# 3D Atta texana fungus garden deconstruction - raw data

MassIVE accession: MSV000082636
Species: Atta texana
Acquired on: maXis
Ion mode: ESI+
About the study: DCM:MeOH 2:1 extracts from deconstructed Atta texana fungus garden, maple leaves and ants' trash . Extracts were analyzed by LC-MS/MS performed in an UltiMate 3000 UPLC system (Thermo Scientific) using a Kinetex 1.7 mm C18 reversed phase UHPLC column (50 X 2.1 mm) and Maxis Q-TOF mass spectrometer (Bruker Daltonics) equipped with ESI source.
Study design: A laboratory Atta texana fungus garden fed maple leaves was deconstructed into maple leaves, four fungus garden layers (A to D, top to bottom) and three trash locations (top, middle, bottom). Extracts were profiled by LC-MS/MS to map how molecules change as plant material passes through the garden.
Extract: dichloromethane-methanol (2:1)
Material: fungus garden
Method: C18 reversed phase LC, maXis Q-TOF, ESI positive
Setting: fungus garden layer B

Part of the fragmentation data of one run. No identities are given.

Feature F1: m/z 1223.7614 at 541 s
Peak m/z  Relative intensity
219.102  1160
219.170  613
237.109  2822
257.156  919
259.167  10000
260.170  1582
275.162  3726
276.166  640
293.172  4331
294.179  779

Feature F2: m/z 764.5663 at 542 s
Peak m/z  Relative intensity
184.071  1370
235.149  192
423.358  217
435.278  203
551.501  221
577.520  304
705.540  345
762.536  297
762.636  231
764.563  10000

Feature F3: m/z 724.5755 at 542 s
Peak m/z  Relative intensity
177.162  1395
276.267  10000
277.269  2566
286.277  1753
335.197  4185
391.260  2795
465.332  2175
551.502  2252
679.532  1798
722.543  1311

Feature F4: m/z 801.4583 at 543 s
Peak m/z  Relative intensity
472.144  539
492.178  773
493.185  464
533.254  4219
534.258  1979
592.264  4238
593.275  10000
594.280  3147
595.283  671
801.458  4207

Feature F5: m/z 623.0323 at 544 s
Peak m/z  Relative intensity
331.949  1477
393.969  2959
413.977  1846
415.973  2229
455.987  1621
477.988  3760
540.005  10000
541.010  1585
558.015  3028
623.032  9903

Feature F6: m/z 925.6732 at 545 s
Peak m/z  Relative intensity
342.168  1127
360.176  1321
370.164  1847
388.174  2617
406.184  10000
407.189  2500
462.247  3931
480.261  1143
536.323  1650
925.674  2118

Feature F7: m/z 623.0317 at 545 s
Peak m/z  Relative intensity
331.954  1121
393.969  2349
413.973  1682
415.971  1552
455.985  1967
475.992  2174
477.991  2927
540.008  10000
558.014  3381
623.033  9853

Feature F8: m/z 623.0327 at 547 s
Peak m/z  Relative intensity
289.940  1120
331.954  1066
393.971  2095
413.977  1543
455.989  2567
475.995  1946
477.987  3353
540.007  9723
558.016  3129
623.031  10000

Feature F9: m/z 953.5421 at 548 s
Peak m/z  Relative intensity
163.109  2024
205.121  1226
415.175  1765
563.228  10000
564.227  4250
619.291  5635
620.292  2086
675.354  4976
676.358  2307
731.414  2756

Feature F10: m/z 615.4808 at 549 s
Peak m/z  Relative intensity
177.086  10000
178.088  804
193.117  4104
194.119  309
195.064  363
309.200  1201
337.233  1760
338.233  292
469.344  900
497.380  316

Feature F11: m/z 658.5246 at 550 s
Peak m/z  Relative intensity
169.047  1182
195.065  3103
197.080  2874
221.042  6025
223.056  3638
239.053  2913
241.068  10000
242.068  1541
295.114  1144
297.133  1290

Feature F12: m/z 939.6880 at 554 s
Peak m/z  Relative intensity
314.174  1259
332.184  2068
360.176  2629
378.188  10000
379.194  2551
396.199  1808
438.213  877
659.270  1616
937.572  1454
939.696  1467

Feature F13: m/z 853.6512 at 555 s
Peak m/z  Relative intensity
288.157  728
306.170  1665
316.154  632
332.149  1632
334.164  10000
335.167  2178
350.156  858
352.174  3066
464.294  821
853.640  774

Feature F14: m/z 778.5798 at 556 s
Peak m/z  Relative intensity
184.071  57
348.286  69
496.332  82
778.581  10000

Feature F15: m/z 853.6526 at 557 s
Peak m/z  Relative intensity
260.162  1218
288.157  1829
306.171  2041
316.150  1803
332.152  1676
334.163  9443
335.167  1635
352.174  10000
353.176  2170
853.655  2018

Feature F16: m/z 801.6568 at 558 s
Peak m/z  Relative intensity
259.240  792
276.267  10000
277.269  1604
294.276  1185
300.286  1290
396.349  1160
558.526  1348
559.526  828
576.535  1181
738.598  815

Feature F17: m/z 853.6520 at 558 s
Peak m/z  Relative intensity
288.159  1644
306.168  3047
316.157  2063
334.163  8794
335.163  1311
350.161  1729
352.174  10000
353.177  2188
464.291  848
853.651  2224

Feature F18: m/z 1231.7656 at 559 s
Peak m/z  Relative intensity
259.166  10000
260.170  3770
261.168  398
954.544  380
993.612  374
995.620  368
1198.772  2267
1199.767  1741
1200.777  741
1231.765  6538

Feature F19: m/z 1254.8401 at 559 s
Peak m/z  Relative intensity
219.099  484
219.171  285
220.106  246
259.167  10000
260.171  1444
261.171  469
275.164  384
1008.615  270
1009.594  419
1254.842  3904

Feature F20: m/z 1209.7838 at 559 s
Peak m/z  Relative intensity
209.116  537
237.110  5957
238.114  893
293.173  10000
294.177  1426
295.179  339
819.472  459
875.530  357
931.593  534
1041.580  351

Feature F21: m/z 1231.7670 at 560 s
Peak m/z  Relative intensity
259.166  10000
260.171  2527
261.173  440
993.607  325
994.617  650
995.617  393
1198.770  1893
1199.778  1583
1200.777  934
1231.766  6626

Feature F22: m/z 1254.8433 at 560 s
Peak m/z  Relative intensity
219.098  309
259.167  10000
260.170  1616
261.173  210
899.611  233
1064.654  301
1065.654  277
1120.721  319
1121.733  253
1254.843  3411

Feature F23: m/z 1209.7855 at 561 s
Peak m/z  Relative intensity
209.116  390
237.110  5483
238.114  602
259.164  899
293.173  10000
294.177  1809
295.177  349
819.472  378
1041.583  371
1042.601  418

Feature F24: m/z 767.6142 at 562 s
Peak m/z  Relative intensity
244.129  1147
262.139  932
288.121  834
290.139  2069
306.129  861
308.148  10000
309.151  1697
326.160  1050
424.267  848
666.529  722

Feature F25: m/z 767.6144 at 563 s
Peak m/z  Relative intensity
194.999  611
216.138  703
244.131  782
262.140  1094
280.150  669
290.139  1544
308.148  10000
309.149  1996
326.158  1571
767.618  1189

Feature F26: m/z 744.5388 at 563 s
Peak m/z  Relative intensity
194.998  719
264.268  1335
308.148  1754
309.149  665
572.390  633
632.413  865
684.517  2106
685.521  1038
742.519  500
744.538  10000

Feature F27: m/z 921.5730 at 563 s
Peak m/z  Relative intensity
625.265  10000
626.270  3228
642.269  1512
643.274  5474
644.280  2046
901.550  1327
902.557  1237
903.553  1268
919.556  2546
921.570  2542

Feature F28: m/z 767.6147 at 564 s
Peak m/z  Relative intensity
244.132  875
251.090  1949
262.142  1486
280.152  772
290.137  1558
306.132  1118
308.147  10000
309.149  1666
326.160  941
767.606  598

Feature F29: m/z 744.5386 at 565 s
Peak m/z  Relative intensity
195.001  1166
244.129  591
251.088  5210
308.145  1108
309.150  630
572.389  661
632.412  1389
684.523  1230
742.518  902
744.539  10000

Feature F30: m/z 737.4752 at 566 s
Peak m/z  Relative intensity
234.144  784
244.130  1071
262.139  950
280.151  790
290.136  902
308.147  6538
309.150  1310
326.160  736
575.431  1476
737.477  10000

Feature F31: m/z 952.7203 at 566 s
Peak m/z  Relative intensity
349.177  2480
391.188  2068
451.240  2817
461.300  2150
521.318  4233
563.366  2568
651.454  2219
735.517  2922
847.644  10000
848.646  5913

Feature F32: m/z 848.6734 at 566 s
Peak m/z  Relative intensity
223.060  3423
225.042  1729
285.008  2369
299.062  2610
355.070  10000
356.072  2656
359.026  4070
371.100  3638
389.208  2859
429.086  2213

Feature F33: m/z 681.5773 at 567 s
Peak m/z  Relative intensity
192.136  1766
262.106  7017
264.121  10000
264.266  1987
265.127  1569
280.117  3364
282.132  5444
282.277  6865
300.287  2805
666.643  3425

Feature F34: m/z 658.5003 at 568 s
Peak m/z  Relative intensity
227.090  365
432.232  1439
433.233  394
434.250  826
544.359  2098
545.358  742
546.374  2803
547.378  829
656.487  3928
658.502  10000

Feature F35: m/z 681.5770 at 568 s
Peak m/z  Relative intensity
192.136  1801
220.092  1015
236.127  1001
262.106  2527
264.121  10000
264.266  1334
265.123  1237
280.115  1284
282.132  3171
282.278  1259

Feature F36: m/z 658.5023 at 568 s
Peak m/z  Relative intensity
225.077  402
227.088  487
432.231  707
433.240  281
434.252  923
544.362  851
546.379  3359
547.384  1271
656.486  1444
658.501  10000

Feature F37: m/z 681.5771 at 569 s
Peak m/z  Relative intensity
190.123  1348
192.136  2039
218.116  942
236.127  1006
264.121  10000
265.124  1322
282.132  4316
282.277  1718
300.289  1082
666.642  718

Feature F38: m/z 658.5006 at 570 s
Peak m/z  Relative intensity
227.090  246
264.121  188
322.124  280
416.240  422
434.247  954
435.256  243
546.376  3232
547.382  1136
656.476  191
658.501  10000

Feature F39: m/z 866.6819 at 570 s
Peak m/z  Relative intensity
277.151  3206
305.148  8013
323.160  10000
435.282  7603
436.281  3569
477.295  2903
649.479  6743
650.482  3115
761.603  6050
762.607  4285

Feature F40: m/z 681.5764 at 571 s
Peak m/z  Relative intensity
189.162  1700
192.137  1046
217.158  1178
236.124  1002
262.109  1388
264.122  10000
280.115  1251
282.130  3738
282.271  963
445.364  1066

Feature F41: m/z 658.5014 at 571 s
Peak m/z  Relative intensity
201.158  846
223.102  771
225.071  1737
227.085  1078
270.104  801
544.354  2418
546.376  2275
601.447  883
656.496  1257
658.503  10000

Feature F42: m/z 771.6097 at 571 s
Peak m/z  Relative intensity
182.076  2236
195.000  5068
228.084  5352
259.239  2651
276.265  6650
290.281  7695
554.401  2839
572.537  3997
666.527  10000
667.534  4683

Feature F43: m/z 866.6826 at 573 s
Peak m/z  Relative intensity
305.147  10000
306.151  2581
323.157  7700
417.272  3259
435.283  7759
477.294  3013
547.408  6216
565.418  4819
607.433  6343
761.599  4597

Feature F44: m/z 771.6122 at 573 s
Peak m/z  Relative intensity
182.079  2883
194.999  5244
228.083  6084
276.268  4268
290.283  5820
442.280  2155
554.400  4087
572.541  2815
666.529  10000
667.530  4370

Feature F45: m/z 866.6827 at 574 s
Peak m/z  Relative intensity
305.148  10000
323.159  6543
435.284  9243
449.298  3645
477.294  3538
547.408  6885
565.423  4221
607.427  8516
608.430  2869
761.609  4434

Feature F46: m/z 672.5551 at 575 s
Peak m/z  Relative intensity
165.089  4487
177.086  10000
178.088  1171
181.121  1898
193.117  3708
217.121  570
265.177  2206
337.233  3767
425.321  596
497.383  823

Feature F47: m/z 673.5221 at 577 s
Peak m/z  Relative intensity
177.085  10000
178.090  1069
193.118  4404
194.118  556
265.176  2419
266.179  594
337.230  3655
338.236  954
425.322  477
497.392  708

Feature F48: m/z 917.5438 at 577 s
Peak m/z  Relative intensity
520.241  2115
593.273  2900
606.282  1632
607.251  1466
623.246  2037
745.358  10000
746.361  3633
747.350  1190
901.543  1198
917.541  9248

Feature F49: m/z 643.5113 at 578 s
Peak m/z  Relative intensity
177.086  10000
178.088  603
179.106  244
193.116  4905
194.119  349
209.151  318
337.233  3828
338.231  469
497.379  915

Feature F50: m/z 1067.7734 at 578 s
Peak m/z  Relative intensity
386.194  1702
404.209  1389
414.192  2240
430.183  1958
432.202  10000
433.204  2433
450.212  7725
488.254  1464
506.271  3655
1067.780  3660

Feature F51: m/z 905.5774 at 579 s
Peak m/z  Relative intensity
567.259  4165
568.265  1344
593.272  1122
626.275  2896
627.279  8940
628.285  3452
631.255  2096
885.553  1500
903.564  2489
905.578  10000

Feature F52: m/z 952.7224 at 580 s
Peak m/z  Relative intensity
163.110  2074
415.171  1198
563.225  10000
564.232  4197
619.290  5889
620.291  3123
675.350  4717
676.358  2023
731.413  3184
847.637  2277

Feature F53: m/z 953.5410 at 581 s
Peak m/z  Relative intensity
163.109  2081
415.174  1752
471.234  1322
563.227  10000
564.228  2712
619.288  4883
620.291  1851
675.351  4182
731.415  3457
732.418  1615

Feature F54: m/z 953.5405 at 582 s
Peak m/z  Relative intensity
163.109  3040
415.175  1807
563.228  10000
564.227  3396
619.291  5820
620.296  2220
675.350  3855
676.356  1876
731.413  3516
732.420  1930

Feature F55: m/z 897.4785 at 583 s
Peak m/z  Relative intensity
149.059  1097
163.107  1539
415.172  1476
563.227  10000
564.228  2261
619.291  4751
620.293  2103
675.356  3354
676.349  1412
677.365  1184

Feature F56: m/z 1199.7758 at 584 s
Peak m/z  Relative intensity
219.174  769
563.224  1186
564.227  922
675.355  721
676.354  1129
729.288  792
730.294  1173
732.410  1008
785.343  897
1199.775  10000

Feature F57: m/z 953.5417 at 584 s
Peak m/z  Relative intensity
205.122  2041
406.186  3936
415.174  1763
563.227  10000
564.227  3748
619.291  5454
620.292  2351
675.349  3511
676.349  2612
731.428  2212

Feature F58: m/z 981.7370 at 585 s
Peak m/z  Relative intensity
360.178  1097
388.175  3765
404.167  1694
406.185  10000
407.191  2198
424.195  1394
462.247  2048
463.248  1209
480.264  1200
981.735  1506

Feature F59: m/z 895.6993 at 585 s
Peak m/z  Relative intensity
360.140  1116
362.158  2810
380.167  3582
436.231  1859
539.241  10000
540.244  4453
541.254  815
615.257  1578
893.559  1127
895.699  893

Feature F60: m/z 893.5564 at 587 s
Peak m/z  Relative intensity
360.142  451
362.159  2305
380.170  1947
436.233  844
539.240  10000
540.242  3101
541.249  482
615.255  1814
616.263  636
893.558  1348

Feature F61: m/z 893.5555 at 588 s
Peak m/z  Relative intensity
360.141  364
362.159  1802
380.169  1281
436.232  406
539.241  10000
540.244  3276
541.245  501
615.258  1752
616.261  563
893.557  1316

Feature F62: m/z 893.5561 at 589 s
Peak m/z  Relative intensity
360.142  331
362.158  1114
380.168  900
436.230  388
539.240  10000
540.244  3621
541.247  654
615.255  1866
616.259  662
893.554  1669

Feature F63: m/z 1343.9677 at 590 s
Peak m/z  Relative intensity
593.273  527
594.279  251
871.574  10000
872.577  6050
873.580  1603
874.583  338

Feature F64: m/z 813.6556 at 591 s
Peak m/z  Relative intensity
294.133  1667
312.145  1930
350.194  4670
368.205  2172
424.268  10000
442.279  2217
480.333  6069
481.334  2700
554.404  6128
610.467  1572

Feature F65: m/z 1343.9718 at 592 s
Peak m/z  Relative intensity
533.252  273
592.258  306
593.286  831
594.272  363
595.293  282
871.574  10000
872.576  6353
873.580  1742
874.575  481
893.539  267

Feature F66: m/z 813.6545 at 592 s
Peak m/z  Relative intensity
294.132  3616
312.141  3865
350.195  4475
368.209  3384
396.271  2433
424.267  10000
442.275  3555
480.330  6841
481.335  2445
554.402  8975

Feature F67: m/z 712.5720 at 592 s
Peak m/z  Relative intensity
149.057  1748
173.131  449
177.052  1082
195.062  958
221.043  1595
239.052  10000
240.053  886
257.063  1868
295.118  1904
313.126  862

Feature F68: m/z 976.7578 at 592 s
Peak m/z  Relative intensity
371.230  3203
399.222  1592
415.216  2290
417.234  1818
443.219  7158
461.230  10000
462.232  2330
539.247  3162
540.247  2566
893.543  1920

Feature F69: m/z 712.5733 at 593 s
Peak m/z  Relative intensity
149.059  1898
177.055  830
195.063  1627
221.045  2112
239.052  10000
240.059  1229
241.063  587
257.064  2145
258.068  624
313.124  1249

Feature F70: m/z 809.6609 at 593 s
Peak m/z  Relative intensity
169.049  2356
244.129  2837
246.147  4912
290.137  4536
294.129  1917
336.144  10000
392.207  1847
424.266  4314
480.333  1958
554.404  2007

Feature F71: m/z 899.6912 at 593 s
Peak m/z  Relative intensity
338.163  1848
362.159  3838
380.167  2656
468.290  3074
539.244  4011
540.241  10000
541.243  6436
542.250  2869
591.259  3242
640.446  1881

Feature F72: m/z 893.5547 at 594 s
Peak m/z  Relative intensity
539.240  10000
540.243  3708
541.247  698
614.249  222
615.257  1757
616.260  614
893.556  1466

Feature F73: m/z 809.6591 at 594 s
Peak m/z  Relative intensity
244.131  1405
246.148  2158
290.137  2866
318.133  1805
334.128  1237
336.142  10000
337.145  1837
392.203  1483
424.267  1487
809.665  1058

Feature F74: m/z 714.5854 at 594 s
Peak m/z  Relative intensity
169.045  2183
169.086  878
195.062  2744
197.080  1667
221.043  1583
223.058  1422
239.054  2952
241.068  10000
259.081  874
297.134  1549

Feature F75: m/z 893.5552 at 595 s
Peak m/z  Relative intensity
538.233  206
539.240  10000
540.244  3474
541.249  671
583.232  287
614.247  271
615.257  1752
616.260  590
893.555  1416

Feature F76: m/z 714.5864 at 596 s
Peak m/z  Relative intensity
169.046  2251
195.061  2791
197.078  2349
221.042  6069
223.059  2269
239.052  2067
241.067  10000
242.072  1442
257.062  1384
297.130  1399

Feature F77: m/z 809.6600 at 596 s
Peak m/z  Relative intensity
169.045  1047
244.130  2323
246.145  2830
290.136  5688
316.117  1198
318.133  1896
334.133  1273
336.143  10000
337.147  1974
392.205  2267

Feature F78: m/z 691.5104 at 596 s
Peak m/z  Relative intensity
195.027  482
465.241  1243
466.245  670
467.264  748
577.366  2498
578.365  808
579.389  3938
580.386  663
689.495  4800
691.513  10000

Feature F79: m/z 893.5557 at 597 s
Peak m/z  Relative intensity
539.241  10000
540.244  3530
541.246  576
583.229  321
614.250  206
615.256  1616
616.261  538
893.555  1312

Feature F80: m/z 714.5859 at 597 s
Peak m/z  Relative intensity
169.047  3987
195.064  2544
196.065  1525
197.077  2386
221.043  7012
223.062  2484
239.055  2058
241.068  10000
242.069  2074
295.117  1395

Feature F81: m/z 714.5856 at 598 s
Peak m/z  Relative intensity
151.072  1134
169.050  1259
195.062  2046
221.042  5083
223.056  2321
239.053  6108
241.068  10000
259.080  1089
295.117  1494
433.307  1285

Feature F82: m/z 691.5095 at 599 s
Peak m/z  Relative intensity
133.098  644
353.119  610
465.240  958
466.247  487
577.370  5249
578.371  1543
579.381  2666
633.439  513
689.494  7402
691.511  10000

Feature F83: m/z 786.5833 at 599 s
Peak m/z  Relative intensity
117.092  577
160.126  703
177.159  725
184.074  681
473.394  600
563.330  607
672.445  681
674.464  1251
784.571  2849
786.583  10000

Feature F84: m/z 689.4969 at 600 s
Peak m/z  Relative intensity
223.053  548
241.064  493
463.336  462
465.246  900
466.244  411
577.368  2568
578.370  1088
579.382  576
687.588  407
689.495  10000

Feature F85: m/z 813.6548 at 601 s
Peak m/z  Relative intensity
192.065  2018
312.142  2345
350.194  4536
368.210  3721
396.269  3340
424.269  10000
442.279  3708
480.329  8662
554.407  5171
555.402  2037

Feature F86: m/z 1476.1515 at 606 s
Peak m/z  Relative intensity
203.177  564
437.334  1830
438.345  526
439.355  676
731.556  10000
732.559  5088
733.566  1630
734.569  606
749.566  1895
750.565  638

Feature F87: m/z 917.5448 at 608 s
Peak m/z  Relative intensity
592.267  2585
593.277  8159
607.257  2532
621.236  10000
622.242  4773
639.243  4282
691.314  5430
692.311  3792
903.555  4690
917.541  3975

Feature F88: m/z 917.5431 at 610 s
Peak m/z  Relative intensity
561.214  1437
589.206  1437
593.279  3062
621.232  10000
622.238  4111
639.241  3896
640.245  1328
691.310  2947
692.310  1395
903.560  2063

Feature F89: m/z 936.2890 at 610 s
Peak m/z  Relative intensity
538.253  1609
567.195  1558
568.206  1616
611.187  1434
651.281  1572
661.225  10000
662.234  2493
916.533  1550
933.550  2224
934.547  1652

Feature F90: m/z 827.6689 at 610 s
Peak m/z  Relative intensity
210.075  2242
256.077  2698
340.206  2556
350.196  8442
368.207  5181
452.340  1798
480.331  10000
481.335  2888
498.341  4150
610.466  5850

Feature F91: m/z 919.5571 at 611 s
Peak m/z  Relative intensity
593.273  5078
621.233  10000
622.238  4607
639.239  3787
691.310  8369
692.314  2749
901.547  2507
903.561  4937
904.560  2676
919.556  7256

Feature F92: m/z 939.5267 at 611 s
Peak m/z  Relative intensity
567.200  2476
585.253  1478
611.184  1650
643.215  2133
661.227  10000
662.227  4043
713.299  4199
714.302  3398
937.554  2517
939.525  3774

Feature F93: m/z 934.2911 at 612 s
Peak m/z  Relative intensity
239.096  1677
593.276  1436
623.245  3083
624.243  1846
635.284  10000
636.293  4211
655.278  2139
656.278  1545
657.286  1509
845.632  1399

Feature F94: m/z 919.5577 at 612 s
Peak m/z  Relative intensity
593.275  10000
635.286  5215
679.307  3325
691.314  9922
692.315  5879
901.543  4817
902.548  2646
903.552  4592
904.564  2688
919.556  7720

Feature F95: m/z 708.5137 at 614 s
Peak m/z  Relative intensity
439.203  1959
495.264  7729
496.269  3513
551.329  10000
552.331  3174
607.389  8066
608.393  3345
609.393  1033
663.453  5229
664.456  2710

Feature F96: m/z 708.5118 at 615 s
Peak m/z  Relative intensity
439.202  1584
495.266  9199
496.269  2671
551.328  10000
552.331  3440
607.391  8374
608.395  3367
609.399  748
663.453  5186
664.457  2498

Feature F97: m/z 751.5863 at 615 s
Peak m/z  Relative intensity
259.165  3516
260.173  1857
261.181  10000
262.184  1753
495.259  942
551.330  1796
552.324  925
607.390  1802
685.441  2502
751.584  2062

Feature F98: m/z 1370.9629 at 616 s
Peak m/z  Relative intensity
607.390  1323
608.395  553
663.454  10000
664.457  4280
665.461  948
708.512  8931
709.515  4319
710.518  947

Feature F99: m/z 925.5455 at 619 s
Peak m/z  Relative intensity
339.101  2157
539.241  2059
542.233  1239
571.238  1641
696.297  1462
697.299  10000
698.306  3108
699.303  968
923.530  1345
925.550  5815

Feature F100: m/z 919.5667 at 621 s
Peak m/z  Relative intensity
581.275  4072
593.270  2195
621.235  2338
622.240  1789
622.282  1814
635.288  1667
640.287  4265
641.293  10000
642.306  3023
901.551  2134
